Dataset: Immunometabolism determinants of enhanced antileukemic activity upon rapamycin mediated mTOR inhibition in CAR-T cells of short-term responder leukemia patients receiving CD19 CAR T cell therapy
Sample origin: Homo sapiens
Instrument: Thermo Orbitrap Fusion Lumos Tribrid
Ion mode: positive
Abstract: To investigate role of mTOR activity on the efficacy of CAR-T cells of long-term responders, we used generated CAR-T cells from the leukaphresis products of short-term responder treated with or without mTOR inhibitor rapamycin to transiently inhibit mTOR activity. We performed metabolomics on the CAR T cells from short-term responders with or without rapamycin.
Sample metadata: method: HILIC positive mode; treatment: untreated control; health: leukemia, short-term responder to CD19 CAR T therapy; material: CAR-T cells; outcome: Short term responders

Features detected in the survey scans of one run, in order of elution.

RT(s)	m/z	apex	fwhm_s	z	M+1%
680	90.055	2.3e5	4	-	-
680	427.131	1.4e5	4	-	-
681	124.087	4.5e5	3	-	-
681	114.103	4.1e5	4	-	-
681	146.092	3.6e5	5	-	-
681	340.047	1.1e5	4	-	-
681	225.208	9.1e5	43	1	14
681	264.097	7.8e5	4	1	7
681	106.086	4.5e5	4	-	-
681	138.091	1.2e5	143	-	-
683	114.103	4.6e5	5	1	7
684	124.087	4.8e5	3	-	-
684	267.009	1.3e5	31	-	-
686	191.046	2.6e5	6	-	-
686	213.028	2.4e5	7	-	-
686	169.064	5.1e5	6	-	-
686	124.087	4.8e5	4	-	-
686	321.047	4.3e5	5	-	-
686	118.086	2.5e5	21	-	-
686	92.037	2.0e5	78	-	-
686	403.050	1.6e5	5	-	-
686	152.038	1.4e5	7	-	-
686	279.036	1.2e5	5	-	-
686	253.133	1.1e5	4	-	-
687	411.134	2.6e5	4	-	-
687	433.116	2.3e5	4	-	-
687	455.098	2.0e5	4	-	-
687	389.152	1.4e5	3	-	-
687	274.053	1.1e5	4	-	-
687	297.003	2.1e5	4	-	-
689	103.955	1.3e5	129	-	-
690	130.159	3.5e5	13	-	-
690	102.128	6.7e5	15	-	-
691	128.953	4.3e5	5	-	-
691	139.988	2.8e5	11	-	-
691	242.973	1.7e5	35	-	-
691	107.967	1.4e5	45	-	-
692	104.071	4.1e5	2	-	-
693	129.066	2.3e5	5	-	-
693	162.907	1.3e5	41	-	-
